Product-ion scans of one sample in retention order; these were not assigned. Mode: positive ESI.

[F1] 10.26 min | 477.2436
Strong (over 40%): 477.2450. Medium (10 to 40%): 397.1831. Weak (up to 10%): 269.1382,398.1855,399.1887.

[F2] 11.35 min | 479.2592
Strong (over 40%): 479.2611. Medium (10 to 40%): 437.2613. Weak (up to 10%): 395.2253,415.2820,431.2451.

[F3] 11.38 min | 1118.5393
Strong (over 40%): 1118.5427. Medium (10 to 40%): 1060.5109,1061.0098,1061.5146. Weak (up to 10%): 217.1180,226.9514,1009.9853,1010.4811,1011.4850,1039.5089,1051.9973,1052.5020,1062.0121,1109.0281,1109.5344,1110.0323.

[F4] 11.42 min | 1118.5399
Strong (over 40%): 1118.5439. Medium (10 to 40%): 217.1188,1060.5112,1061.0123,1062.0087. Weak (up to 10%): 226.9493,993.4868,1010.9860,1039.5011,1046.5032,1051.9989,1061.5061,1062.5204,1109.0369,1109.5355,1110.0504,1110.5393.

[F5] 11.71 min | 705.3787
Strong (over 40%): 705.3814. Weak (up to 10%): 226.9521,625.3163.

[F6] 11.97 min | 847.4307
Strong (over 40%): 847.4325. Weak (up to 10%): 200.9526,707.3968,708.3991.

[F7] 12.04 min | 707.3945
Strong (over 40%): 707.3963. Weak (up to 10%): 226.9515,705.3795.

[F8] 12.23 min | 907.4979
Strong (over 40%): 907.5006. Weak (up to 10%): 200.9528,226.9528,905.4801.

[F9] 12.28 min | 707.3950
Strong (over 40%): 707.3961. Weak (up to 10%): 216.9409.

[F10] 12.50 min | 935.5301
Strong (over 40%): 935.5327.

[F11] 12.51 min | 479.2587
Strong (over 40%): 479.2596. Weak (up to 10%): 479.4658,479.6647.

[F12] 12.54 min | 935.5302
Strong (over 40%): 935.5320.

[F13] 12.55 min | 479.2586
Strong (over 40%): 479.2600. Weak (up to 10%): 477.2465,477.3435.

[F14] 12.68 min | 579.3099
Strong (over 40%): 579.3123. Weak (up to 10%): 158.9656,200.9517,226.9516,242.9394,310.9274,577.6639.

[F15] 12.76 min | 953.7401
Strong (over 40%): 953.7446. Weak (up to 10%): 158.9655,226.9519,311.3145,530.4207.

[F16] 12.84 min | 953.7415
Strong (over 40%): 953.7437. Weak (up to 10%): 200.9525,226.9526,267.0392,519.3167.

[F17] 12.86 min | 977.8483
Strong (over 40%): 977.8531. Weak (up to 10%): 200.9520.

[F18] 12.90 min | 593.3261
Strong (over 40%): 593.3277. Weak (up to 10%): 158.9645,200.9513,226.9504,591.6807.

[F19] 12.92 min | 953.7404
Strong (over 40%): 953.7438. Weak (up to 10%): 193.0521,200.9551,297.2955,382.3940.

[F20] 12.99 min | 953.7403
Strong (over 40%): 953.7440. Weak (up to 10%): 179.0013,200.9532,226.9553,297.2987,311.3127,337.1118,446.3376,529.4266,547.4390,951.8751.

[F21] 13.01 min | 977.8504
Strong (over 40%): 977.8523. Weak (up to 10%): 158.9650,179.0013,200.9535,226.9524,937.8702,939.8694,975.8408.

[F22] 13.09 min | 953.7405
Strong (over 40%): 953.7427. Weak (up to 10%): 200.9532,226.9532,297.2982,311.3132,315.3050,445.3339,446.3369,530.4312,531.4259,697.6222.

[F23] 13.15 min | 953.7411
Strong (over 40%): 953.7432. Weak (up to 10%): 158.9653,193.0524,200.9529,226.9523,297.2957,311.3146,312.3143,381.3904,445.3359,530.4282,547.4354,697.6093.

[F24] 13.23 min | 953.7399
Strong (over 40%): 953.7435. Weak (up to 10%): 158.9647,193.0539,200.9544,226.9524,253.0193,267.0373,297.2970,311.3103,312.3116,381.3871,445.3377,462.3328,529.4296,530.4300,531.4248,547.4339.

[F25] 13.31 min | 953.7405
Strong (over 40%): 953.7446. Weak (up to 10%): 179.0034,194.9971,200.9529,226.9533,267.0350,277.1417,297.2952,298.2990,310.9288,311.3146,315.3141,439.2169,445.3372,529.4299,951.7391,951.8803.

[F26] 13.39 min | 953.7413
Strong (over 40%): 953.7438. Weak (up to 10%): 158.9660,193.0537,200.9525,226.9524,267.0337,277.1440,297.2972,311.3140,316.3087,431.2801,446.3292,529.4259,530.4297,949.8242.

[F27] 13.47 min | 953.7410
Strong (over 40%): 953.7437. Weak (up to 10%): 158.9657,179.0034,193.0163,193.0554,200.9512,226.9514,277.1445,297.2982,298.3003,311.3137,316.3112,431.2831,445.3334,446.3377,447.3345,529.4294,530.4281,546.8625.

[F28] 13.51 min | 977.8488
Strong (over 40%): 977.8524. Weak (up to 10%): 200.9525,226.9528,937.8569,938.8599,939.8583,940.8615.

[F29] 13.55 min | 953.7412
Strong (over 40%): 953.7441. Weak (up to 10%): 158.9665,179.0022,193.0543,226.9515,237.0788,263.0921,267.0348,297.2958,298.3004,311.3124,529.4295,530.4264.

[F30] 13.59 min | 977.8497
Strong (over 40%): 977.8521. Weak (up to 10%): 158.9657,200.9514,226.9504,436.8910,504.8778,937.8620,938.8587,939.8641,940.8764.

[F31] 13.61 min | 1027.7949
Strong (over 40%): 1025.7999,1027.7983. Medium (10 to 40%): 226.9519. Weak (up to 10%): 158.9652,200.9539,770.6809.

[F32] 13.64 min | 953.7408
Strong (over 40%): 953.7435. Medium (10 to 40%): 237.0798. Weak (up to 10%): 158.9666,179.0023,200.9521,207.0711,226.9516,238.0798,239.0746,277.1480,297.2958,298.3000,299.2985,311.3150,315.3077,381.3900,445.3329,529.4279,530.4263,950.8177.

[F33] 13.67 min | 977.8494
Strong (over 40%): 977.8529. Weak (up to 10%): 179.0033,200.9526,226.9524,937.8613,938.8601,939.8633.

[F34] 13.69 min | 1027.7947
Strong (over 40%): 1025.8025,1027.7975. Medium (10 to 40%): 226.9520. Weak (up to 10%): 200.9524.

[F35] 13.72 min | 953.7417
Strong (over 40%): 953.7431. Weak (up to 10%): 158.9656,179.0021,193.0547,200.9530,207.0669,226.9522,237.0800,238.0814,239.0769,253.0239,263.0930,281.0486,297.2966,298.3008,311.3128,312.3156,381.3903,445.3313,446.3326,529.4286,530.4313,531.4324,697.6143,698.6165.

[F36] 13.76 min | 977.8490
Strong (over 40%): 977.8528. Weak (up to 10%): 158.9640,226.9521,504.8758,938.8618,939.8674,940.8607,973.1797,974.1770.

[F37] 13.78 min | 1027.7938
Strong (over 40%): 1025.7993,1027.7983. Weak (up to 10%): 200.9533,226.9525,1023.8628.

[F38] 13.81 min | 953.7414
Strong (over 40%): 953.7439. Weak (up to 10%): 193.0177,193.0542,200.9536,226.9525,237.0797,239.0784,277.1478,297.2970,298.2980,311.3129,315.3057,445.3313,529.4267,530.4278.

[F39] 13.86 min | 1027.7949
Strong (over 40%): 1025.8010,1027.7974. Weak (up to 10%): 200.9543,226.9501,297.2978,1021.8579.

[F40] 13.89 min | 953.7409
Strong (over 40%): 953.7432. Weak (up to 10%): 158.9659,179.0023,193.0535,200.9521,226.9513,237.0817,263.0959,277.1470,278.1487,297.2958,312.3127,432.2841,445.3363,446.3419,529.4266,530.4308,614.8564,698.6193,950.8167.

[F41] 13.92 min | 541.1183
Strong (over 40%): 541.1201. Medium (10 to 40%): 281.0510,282.0518,283.0485. Weak (up to 10%): 147.0676,148.0680,149.0647,200.9529,207.0323,209.0313,221.0849,223.0639,265.0203,266.0183,284.0491,285.0459,299.0613,300.0608,326.9648,327.9660,328.9621,329.9638,341.0169,342.0172,343.0154,344.9750,416.0355,417.0321.

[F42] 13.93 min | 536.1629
Strong (over 40%): 281.0511. Medium (10 to 40%): 147.0675,282.0518,283.0488,299.0615,326.9653,415.0365. Weak (up to 10%): 148.0685,149.0467,149.0657,207.0329,221.0843,223.0646,265.0201,300.0634,301.0593,327.9657,328.9636,341.0172,342.0169,343.0138,416.0363,417.0340.

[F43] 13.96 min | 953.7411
Strong (over 40%): 953.7444. Weak (up to 10%): 158.9661,179.0019,193.0528,200.9534,226.9527,277.1509,297.2977,299.2998,311.3117,381.3914,431.2792,446.3353,529.4290,949.8253,950.8194.

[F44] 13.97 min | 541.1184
Strong (over 40%): 541.1198. Medium (10 to 40%): 281.0513,282.0522. Weak (up to 10%): 147.0680,148.0694,149.0652,190.9424,200.9532,207.0330,208.0332,209.0285,216.9423,221.0861,223.0794,226.9523,265.0195,283.0479,284.0477,299.0598,300.0634,301.0594,326.9662,327.9644,328.9628,330.9593,342.0187,416.0360,417.0315.

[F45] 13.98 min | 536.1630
Strong (over 40%): 281.0511. Medium (10 to 40%): 147.0680,221.0851,282.0510,283.0484,299.0619,326.9662,341.0164,415.0368. Weak (up to 10%): 148.0684,149.0479,149.0657,190.9431,200.9527,207.0331,208.0343,223.0639,225.0455,265.0182,301.0612,327.9662,328.9627,342.0216,343.0143,344.9770,368.9044,416.0370,417.0356.

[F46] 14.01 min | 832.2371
Strong (over 40%): 221.0850,281.0510,355.0693. Medium (10 to 40%): 147.0674,207.0332,266.9988,282.0511,341.0172,356.0704,357.0680,415.0354. Weak (up to 10%): 222.0864,223.0828,239.0956,267.9987,283.0485,285.0097,295.1031,299.0609,326.9651,342.0172,343.0149,358.0673,400.9838,416.0358,417.0326,429.0874,430.0879.

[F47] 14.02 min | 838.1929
Strong (over 40%): 838.1959. Medium (10 to 40%): 221.0851,281.0517,282.0517,355.0697,356.0702,357.0677. Weak (up to 10%): 147.0679,207.0331,208.0345,222.0861,223.0823,266.9990,267.9998,268.9962,283.0491,284.0484,299.0619,326.9644,341.0174,342.0176,343.0165,358.0685,359.0645,415.0365,416.0371,417.0344,430.0891.

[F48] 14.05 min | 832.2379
Strong (over 40%): 221.0853,281.0514,355.0698. Medium (10 to 40%): 147.0677,207.0333,266.9995,282.0522,341.0176,356.0700,357.0674,415.0358. Weak (up to 10%): 208.0335,222.0861,223.0828,239.0954,267.9998,283.0491,295.1028,299.0616,326.9661,342.0180,343.0158,359.0278,400.9843,416.0355,417.0352,429.0878,430.0891.

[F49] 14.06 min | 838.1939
Strong (over 40%): 838.1951. Medium (10 to 40%): 221.0850,222.0854,281.0510,282.0517,341.0175,355.0694,356.0700,357.0675. Weak (up to 10%): 147.0675,207.0330,223.0824,266.9986,267.9991,268.9966,283.0489,299.0618,342.0186,343.0153,344.0150,358.0677,400.9840,401.9850,415.0363,416.0370,417.0335,429.0877,431.0862.

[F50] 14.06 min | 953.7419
Strong (over 40%): 953.7440. Weak (up to 10%): 158.9647,179.0019,193.0535,200.9520,226.9516,237.0793,277.1440,297.2976,298.3005,311.3108,381.3919,445.3322,447.3324,529.4274,531.4315.

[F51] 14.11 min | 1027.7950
Strong (over 40%): 1025.8014,1027.8002. Weak (up to 10%): 158.9660,200.9537,226.9512,1023.8632.

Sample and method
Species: Streptomyces
Acquired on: Bruker maXis ESI Quadrupole TOF
Sample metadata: medium: YPM agar; extract: methanol, solid phase extraction; material: agar culture extract
